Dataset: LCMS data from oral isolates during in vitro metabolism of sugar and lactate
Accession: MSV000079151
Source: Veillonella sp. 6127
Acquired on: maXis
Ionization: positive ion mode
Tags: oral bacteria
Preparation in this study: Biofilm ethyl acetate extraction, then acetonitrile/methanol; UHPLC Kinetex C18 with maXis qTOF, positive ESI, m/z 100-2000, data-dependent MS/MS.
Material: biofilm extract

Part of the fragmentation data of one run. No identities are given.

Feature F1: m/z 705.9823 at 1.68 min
moderate [5-20%]	358.873,371.957,404.895,457.989,586.471,596.908,603.031,623.050,649.936,651.845,657.987,685.984
intense [above 20% of base peak]	562.017,602.027,622.031,644.007,645.014,705.978

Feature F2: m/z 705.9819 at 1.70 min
moderate [5-20%]	262.956,268.921,310.990,366.125,373.039,538.018,574.937,582.010,583.030,588.951,602.017,603.030,611.549,664.281,692.714
intense [above 20% of base peak]	644.010,645.014,705.979

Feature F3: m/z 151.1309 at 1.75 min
moderate [5-20%]	103.061,107.053,110.010,118.967,120.079,124.014,128.985,132.005,133.095,134.095,136.111,137.113,149.063,151.131
intense [above 20% of base peak]	135.104

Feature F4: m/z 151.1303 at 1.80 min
faint [below 5%]	90.976,105.069,111.098,119.071,122.093
moderate [5-20%]	93.053,106.067,107.076,110.974,120.079,121.084,128.985,134.944,136.104,146.993
intense [above 20% of base peak]	134.096,135.103,151.130

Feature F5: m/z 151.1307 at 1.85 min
moderate [5-20%]	88.015,106.067,107.049,113.912,117.066,120.077,121.084,124.016,124.076,125.018,126.992,131.997,132.084,134.940,136.109
intense [above 20% of base peak]	134.096,135.104,151.130

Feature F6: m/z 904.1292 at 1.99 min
faint [below 5%]	311.001,335.051,413.996,580.461,636.826,639.984,642.252,643.937,662.031,698.519,741.888,815.962
moderate [5-20%]	284.102,479.053,645.012,646.032
intense [above 20% of base peak]	283.104,644.007

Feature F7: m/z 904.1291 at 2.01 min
faint [below 5%]	573.725,596.023,622.029,640.009,659.985,673.939,681.404,702.749,727.018,741.779,816.582
moderate [5-20%]	284.097,491.499,646.026,718.410
intense [above 20% of base peak]	283.104,644.008,645.012

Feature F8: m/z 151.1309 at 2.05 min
moderate [5-20%]	100.953,106.068,107.949,115.059,116.924,119.071,128.983,131.075,132.001,133.010,149.114
intense [above 20% of base peak]	120.082,134.096,135.103,136.103,151.130

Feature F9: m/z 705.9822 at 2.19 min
moderate [5-20%]	242.937,326.908,396.850,437.891,455.994,472.840,603.036,619.955,637.992,639.436,647.021,657.967,680.911
intense [above 20% of base peak]	602.024,644.008,645.010,646.023,705.979

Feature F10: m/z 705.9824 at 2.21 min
moderate [5-20%]	368.926,412.358,423.866,536.947,573.087,582.001,602.023,603.026,629.305,644.837,645.011,661.576,665.980,667.481,668.510,690.029
intense [above 20% of base peak]	644.008,705.973

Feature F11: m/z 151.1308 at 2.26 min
moderate [5-20%]	103.055,106.067,107.092,110.010,110.976,115.055,119.077,120.082,121.095,122.018,128.987,129.060,132.001,135.943,136.106
intense [above 20% of base peak]	134.097,135.104,151.132

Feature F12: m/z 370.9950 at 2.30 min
intense [above 20% of base peak]	165.040,182.970,258.973,273.987,284.943,290.041,297.982,311.942,314.368,329.992,339.001,348.005,356.998,357.961,358.016,359.235,360.250,366.815

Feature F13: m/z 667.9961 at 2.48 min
moderate [5-20%]	222.958,313.078,455.386,483.979,492.064,549.923,559.019,578.971,588.105,599.507,607.142,608.020,608.624,622.171
intense [above 20% of base peak]	135.002,622.031,623.017,650.007

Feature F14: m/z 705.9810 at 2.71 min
moderate [5-20%]	334.803,420.872,479.925,500.911,515.550,560.997,562.021,590.512,602.024,644.887,644.972,645.020,646.025,679.831,690.003
intense [above 20% of base peak]	582.011,644.007,705.984

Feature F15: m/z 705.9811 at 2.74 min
moderate [5-20%]	335.981,421.832,455.992,474.985,507.493,582.008,585.950,599.946,608.791,622.018,641.506,644.357,644.997,646.010
intense [above 20% of base peak]	602.016,644.010,644.084,705.981

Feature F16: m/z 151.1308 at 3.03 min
moderate [5-20%]	103.053,106.068,111.010,112.985,118.971,120.080,121.081,129.017,132.006,134.146,134.942,136.105,137.108,148.114,149.063
intense [above 20% of base peak]	134.097,135.104,151.131

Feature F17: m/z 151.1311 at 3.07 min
moderate [5-20%]	90.980,94.064,107.068,110.977,111.976,120.084,123.098,125.987,128.031,131.999,134.940,136.106,136.829,148.117,149.117
intense [above 20% of base peak]	134.097,135.104,151.130

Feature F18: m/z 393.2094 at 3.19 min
moderate [5-20%]	100.969,149.010,234.960,265.006,290.924,296.198,307.138,333.919,338.854,339.011,348.004,353.956,356.952,357.997,360.011,373.962,391.231
intense [above 20% of base peak]	393.208

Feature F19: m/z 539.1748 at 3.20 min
moderate [5-20%]	227.921,237.137,277.119,289.103,332.901,366.011,386.832,419.228,424.423,447.062,448.878,468.057,472.870,498.486,504.941,507.520,517.993
intense [above 20% of base peak]	539.173

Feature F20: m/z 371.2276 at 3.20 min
intense [above 20% of base peak]	100.970,131.958,218.964,220.906,243.937,246.921,309.714,311.956,329.121,329.836,337.156,338.994,340.005,348.650,349.005,349.070,350.008,361.015

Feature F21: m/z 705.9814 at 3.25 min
moderate [5-20%]	107.965,136.940,233.123,333.959,352.021,435.038,473.918,543.451,599.994,602.023,622.027,641.017,645.017,648.333,685.970
intense [above 20% of base peak]	582.004,644.009,705.974

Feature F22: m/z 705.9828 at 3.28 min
moderate [5-20%]	287.110,365.132,371.963,418.951,455.994,497.984,511.100,534.119,541.439,582.026,592.505,622.012,626.109,645.954,646.022,685.983
intense [above 20% of base peak]	644.006,645.017

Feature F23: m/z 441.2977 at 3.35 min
moderate [5-20%]	183.145,188.924,235.055,235.165,251.135,254.017,276.884,295.192,346.091,352.193,353.116,353.247,365.155,372.451,395.128,441.295
intense [above 20% of base peak]	233.125,234.126

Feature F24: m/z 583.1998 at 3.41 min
moderate [5-20%]	172.117,276.954,302.964,332.869,351.891,385.968,388.882,393.997,400.949,413.976,426.764,463.252,486.184,503.236,503.275,516.911,558.020
intense [above 20% of base peak]	583.201

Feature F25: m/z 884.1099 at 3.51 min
moderate [5-20%]	232.933,264.092,265.099,365.128,388.992,435.508,472.515,601.341,619.910,623.016,636.480,645.005,647.979,659.310,750.183,771.172
intense [above 20% of base peak]	263.089,644.008

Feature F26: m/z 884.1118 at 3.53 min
moderate [5-20%]	263.031,266.135,266.821,282.907,381.932,553.514,588.946,589.820,591.905,622.027,645.004,646.006,649.627,674.838,737.115
intense [above 20% of base peak]	263.086,264.086,644.010

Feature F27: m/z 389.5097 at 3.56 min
intense [above 20% of base peak]	154.989,183.981,247.934,267.924,267.976,292.987,294.259,328.854,331.221,333.890,339.976,342.940,351.145,358.010,360.008,364.239,370.272,379.005

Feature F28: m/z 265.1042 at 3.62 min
faint [below 5%]	107.998,133.950,134.961,192.049,223.029,236.914,247.168
moderate [5-20%]	104.019,133.053,135.056,159.926,191.143,209.072,210.079,222.917,245.076
intense [above 20% of base peak]	132.046,265.103

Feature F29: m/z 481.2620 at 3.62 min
faint [below 5%]	254.988,378.846,458.880
moderate [5-20%]	158.938,287.087,306.897,334.330,343.338,344.889,389.389,418.902,438.845,440.001,460.924,463.072,463.963,471.167
intense [above 20% of base peak]	481.262

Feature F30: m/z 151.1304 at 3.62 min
moderate [5-20%]	104.003,107.059,110.008,116.978,120.082,124.111,128.983,131.924,132.003,133.086,134.029,134.942,135.003,136.105,151.132
intense [above 20% of base peak]	134.096,135.104

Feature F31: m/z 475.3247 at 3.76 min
moderate [5-20%]	213.056,218.047,228.069,245.129,250.940,283.071,283.956,299.055,312.005,323.216,332.038,346.087,357.133,393.081,407.989,442.101,472.475
intense [above 20% of base peak]	475.323

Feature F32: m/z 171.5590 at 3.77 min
moderate [5-20%]	103.053,106.028,121.040,125.965,129.069,130.998,131.068,138.056,146.054,150.015,160.090,169.055,169.076
intense [above 20% of base peak]	120.046,142.039,151.046,160.051,170.058

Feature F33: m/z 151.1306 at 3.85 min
faint [below 5%]	137.108
moderate [5-20%]	91.058,105.073,107.071,108.077,110.974,116.009,120.079,121.086,128.019,132.002,132.034,132.066,136.107,148.111
intense [above 20% of base peak]	134.098,135.103,151.130

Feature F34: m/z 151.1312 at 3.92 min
moderate [5-20%]	90.978,93.059,93.072,106.061,110.033,111.005,117.062,119.069,120.081,121.086,124.071,131.999,133.053,136.108,149.114
intense [above 20% of base peak]	134.096,135.104,151.130

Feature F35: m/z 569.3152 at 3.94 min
moderate [5-20%]	140.928,339.947,365.003,398.065,412.010,413.199,419.033,443.158,477.234,489.895,490.005,497.944,505.250,518.007,528.002,536.044,547.909
intense [above 20% of base peak]	569.313

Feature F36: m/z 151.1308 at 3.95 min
faint [below 5%]	134.973
moderate [5-20%]	105.079,106.065,107.086,110.010,117.051,119.073,120.080,122.084,132.005,133.088,135.136,137.110
intense [above 20% of base peak]	134.096,135.104,136.107,151.132

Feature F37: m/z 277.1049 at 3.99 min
moderate [5-20%]	100.989,128.942,139.077,160.985,170.957,188.921,190.047,194.933,197.921,204.092,212.942,213.931,230.953,232.927,233.934,234.034,275.175
intense [above 20% of base peak]	277.107

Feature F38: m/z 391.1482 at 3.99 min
moderate [5-20%]	230.957,288.985,300.078,347.726,348.922,359.986
intense [above 20% of base peak]	149.023,258.871,327.996,340.177,348.004,349.005,349.089,349.982,357.995,369.997,388.137,391.146

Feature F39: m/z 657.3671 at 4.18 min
moderate [5-20%]	293.096,296.993,415.950,423.411,443.413,457.087,518.886,521.891,571.539,586.789,587.464,602.031,610.187,622.017,635.762,640.992,643.084
intense [above 20% of base peak]	657.365

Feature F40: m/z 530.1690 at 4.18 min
moderate [5-20%]	132.888,207.054,274.917,338.034,377.882,382.025,470.685,472.952,477.569,480.195,488.933,490.190,521.014,527.645
intense [above 20% of base peak]	378.993,479.199,479.699,530.169

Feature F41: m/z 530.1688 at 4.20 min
moderate [5-20%]	296.962,353.012,381.360,389.955,421.137,422.417,442.915,479.686,480.683,484.925,486.952,488.983,510.938,527.179
intense [above 20% of base peak]	470.184,516.472,527.652,530.169

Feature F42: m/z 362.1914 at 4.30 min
moderate [5-20%]	168.882,201.988,215.056,221.051,224.942,229.969,288.952,296.976,317.088,318.397,321.983,326.801,327.006,329.971,346.973,359.684,360.253
intense [above 20% of base peak]	362.190

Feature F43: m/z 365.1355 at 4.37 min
moderate [5-20%]	193.118,197.001,202.954,203.927,219.062,251.972,279.916,303.983,305.254,308.895,317.985,319.015,323.105,324.040,331.958,335.135,348.874
intense [above 20% of base peak]	365.137

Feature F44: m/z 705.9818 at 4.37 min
moderate [5-20%]	295.035,344.944,370.962,387.236,393.962,416.994,450.068,456.951,511.960,545.964,556.998,602.026,634.955,641.677,667.990
intense [above 20% of base peak]	644.003,645.018,705.981

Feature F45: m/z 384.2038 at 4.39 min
moderate [5-20%]	238.015,241.983,244.952,277.007,286.096,295.195,296.202,314.203,319.994,322.005,330.101,341.021,351.022,352.029,361.021,369.228,381.077
intense [above 20% of base peak]	384.201

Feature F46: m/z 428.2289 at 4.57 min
moderate [5-20%]	144.074,157.007,197.116,221.132,241.930,249.096,256.968,290.771,294.919,295.887,296.887,306.887,325.977,370.954,373.993,389.856,425.732
intense [above 20% of base peak]	428.231

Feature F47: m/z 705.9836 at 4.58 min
moderate [5-20%]	149.024,233.946,339.980,427.393,435.965,437.054,545.127,565.499,583.991,586.644,602.003,622.018,653.859,667.455,702.185,705.975
intense [above 20% of base peak]	644.006,645.008

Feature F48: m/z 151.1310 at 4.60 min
faint [below 5%]	95.086,104.992,105.068,110.011,112.004,116.928,121.088,123.098,128.987,132.003,137.113,142.932,149.112
moderate [5-20%]	120.082,136.107,151.128
intense [above 20% of base peak]	134.096,135.103

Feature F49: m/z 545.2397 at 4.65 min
moderate [5-20%]	155.083,163.026,194.112,225.055,292.984,301.120,328.129,343.829,389.054,414.195,449.182,473.918,482.234,494.268,494.771,543.228
intense [above 20% of base peak]	542.721,545.240

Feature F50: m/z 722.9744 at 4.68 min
moderate [5-20%]	285.945,382.936,385.835,406.961,411.934,413.264,449.933,473.901,476.913,554.385,573.464,582.024,602.015,621.581,645.006,661.469,678.991
intense [above 20% of base peak]	644.012

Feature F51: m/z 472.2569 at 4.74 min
moderate [5-20%]	151.944,188.101,248.886,283.051,284.080,319.961,321.119,324.352,331.219,354.078,386.050,386.797,426.941,429.049,449.967,468.837,470.282
intense [above 20% of base peak]	472.256

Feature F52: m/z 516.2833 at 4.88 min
moderate [5-20%]	111.041,145.011,210.121,300.840,312.983,323.220,341.228,361.914,491.499,493.535,494.509,494.858,505.284,506.293,513.713,513.822,514.257
intense [above 20% of base peak]	516.277

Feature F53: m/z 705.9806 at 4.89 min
moderate [5-20%]	156.143,185.086,220.989,408.970,446.878,515.026,581.992,583.977,598.845,602.020,627.360,640.997,652.775,665.980,669.014,669.936
intense [above 20% of base peak]	644.013,705.972

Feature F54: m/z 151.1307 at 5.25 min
faint [below 5%]	104.009,107.086,110.008,121.079,122.098,134.942,149.120
moderate [5-20%]	110.975,119.043,119.073,132.004,141.039,148.112
intense [above 20% of base peak]	120.080,134.096,135.104,136.106,151.130

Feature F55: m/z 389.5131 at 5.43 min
intense [above 20% of base peak]	178.015,247.058,247.923,276.017,287.942,301.913,318.990,338.996,342.863,348.998,349.082,349.993,351.118,356.085,360.014,363.373,369.017,377.998

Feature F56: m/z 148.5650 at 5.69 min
faint [below 5%]	105.952,106.001,107.072,108.079,110.976,117.053,124.014,125.985,128.987,131.016
moderate [5-20%]	93.069,94.066,120.079,136.106,142.024,146.962
intense [above 20% of base peak]	134.096,135.105

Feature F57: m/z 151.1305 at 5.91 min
faint [below 5%]	91.056,94.066,105.008,118.971,122.018,124.018,133.083,137.941,137.986,139.061,142.882,149.087,149.119
moderate [5-20%]	120.082,136.106,151.130
intense [above 20% of base peak]	134.096,135.104

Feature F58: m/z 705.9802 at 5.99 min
moderate [5-20%]	194.051,203.132,243.148,295.948,310.166,340.927,369.912,434.918,549.933,582.016,583.986,602.024,603.030,624.900,637.882,639.899
intense [above 20% of base peak]	644.009,645.035

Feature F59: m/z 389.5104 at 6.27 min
intense [above 20% of base peak]	129.069,138.983,176.135,180.927,194.906,245.940,267.940,304.927,309.672,328.122,338.997,343.121,348.997,349.126,355.938,360.009,363.153,375.985

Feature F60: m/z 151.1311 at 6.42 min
faint [below 5%]	91.051,103.057,107.068,110.010,119.069,122.058,122.095,128.985,132.003,134.945,137.109,138.086,149.114
moderate [5-20%]	120.081,136.107
intense [above 20% of base peak]	134.098,135.104,151.130

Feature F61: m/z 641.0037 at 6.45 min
intense [above 20% of base peak]	123.049,192.038,226.952,277.096,278.141,292.984,296.085,309.171,430.179,471.011,532.883,534.483,557.985,572.873,602.034,622.073,637.711,641.005

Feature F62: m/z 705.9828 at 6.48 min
moderate [5-20%]	155.101,180.938,310.990,336.112,337.197,337.976,417.856,461.891,478.178,523.061,561.045,562.545,575.868,601.961,622.032,646.946
intense [above 20% of base peak]	602.010,644.010

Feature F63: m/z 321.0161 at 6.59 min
moderate [5-20%]	133.099,154.029,166.943,185.057,186.910,189.125,192.990,222.088,224.888,224.966,241.983,242.971,252.079,277.912,293.959,305.039,316.082
intense [above 20% of base peak]	321.016

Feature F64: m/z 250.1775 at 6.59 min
moderate [5-20%]	92.965,101.951,134.102,145.016,152.917,162.930,162.998,164.922,179.026,183.059,193.080,197.038,200.945,205.967,208.011,234.007,235.109
intense [above 20% of base peak]	250.178

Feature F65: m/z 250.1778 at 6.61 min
moderate [5-20%]	120.939,134.088,142.996,162.976,165.112,170.010,174.946,184.897,184.946,188.024,191.030,208.164,228.024,229.074,233.097,246.921,247.162
intense [above 20% of base peak]	250.176

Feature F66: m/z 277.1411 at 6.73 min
moderate [5-20%]	128.985,140.953,173.051,174.896,193.968,195.118,201.048,202.044,207.057,216.972,217.929,219.056,222.934,224.972,232.973,236.972,237.957
intense [above 20% of base peak]	277.140

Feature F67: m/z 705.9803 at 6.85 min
moderate [5-20%]	101.001,355.315,377.151,418.959,503.895,513.970,541.157,563.543,584.030,593.766,600.867,605.521,625.114,626.035,641.476,645.025,657.987
intense [above 20% of base peak]	644.006

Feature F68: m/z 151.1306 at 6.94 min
faint [below 5%]	92.058,105.073,106.065,107.047,107.073,108.083,117.051,119.072,120.081,134.045,142.019,147.032,148.111
moderate [5-20%]	121.085,136.108
intense [above 20% of base peak]	134.096,135.104,151.131

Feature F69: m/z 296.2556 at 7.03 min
moderate [5-20%]	95.084,125.142,138.967,140.074,169.107,175.918,178.882,181.160,197.927,212.003,228.995,232.949,236.990,239.230,251.088,279.922,293.901
intense [above 20% of base peak]	296.254

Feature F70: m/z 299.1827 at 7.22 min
moderate [5-20%]	135.118,143.971,158.928,169.097,176.966,208.060,216.975,218.035,223.154,227.198,232.906,233.149,239.229,257.243,261.098,275.254,289.039
intense [above 20% of base peak]	299.183

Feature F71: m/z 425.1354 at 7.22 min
moderate [5-20%]	185.132,200.013,223.154,236.926,270.965,273.119,282.917,304.952,350.038,355.983,365.863,368.112,379.238,389.087,405.489,408.086,423.211
intense [above 20% of base peak]	425.136

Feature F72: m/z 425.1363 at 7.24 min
moderate [5-20%]	194.956,197.975,211.088,212.009,223.919,258.973,313.203,323.005,330.922,331.215,338.378,339.224,359.250,380.052,386.121,405.865,423.203
intense [above 20% of base peak]	425.135

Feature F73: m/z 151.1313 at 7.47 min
faint [below 5%]	94.068,103.897,106.063,107.069,110.089,115.051,116.926,118.066,118.962,119.077,121.084,128.028,137.111
moderate [5-20%]	120.080,136.107
intense [above 20% of base peak]	134.097,135.105,151.132

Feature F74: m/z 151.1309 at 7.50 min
faint [below 5%]	91.055,92.052,93.094,106.062,107.074,111.010,115.055,117.066,121.081,125.954,132.003,135.963,148.115
moderate [5-20%]	120.082,136.108,151.130
intense [above 20% of base peak]	134.097,135.104
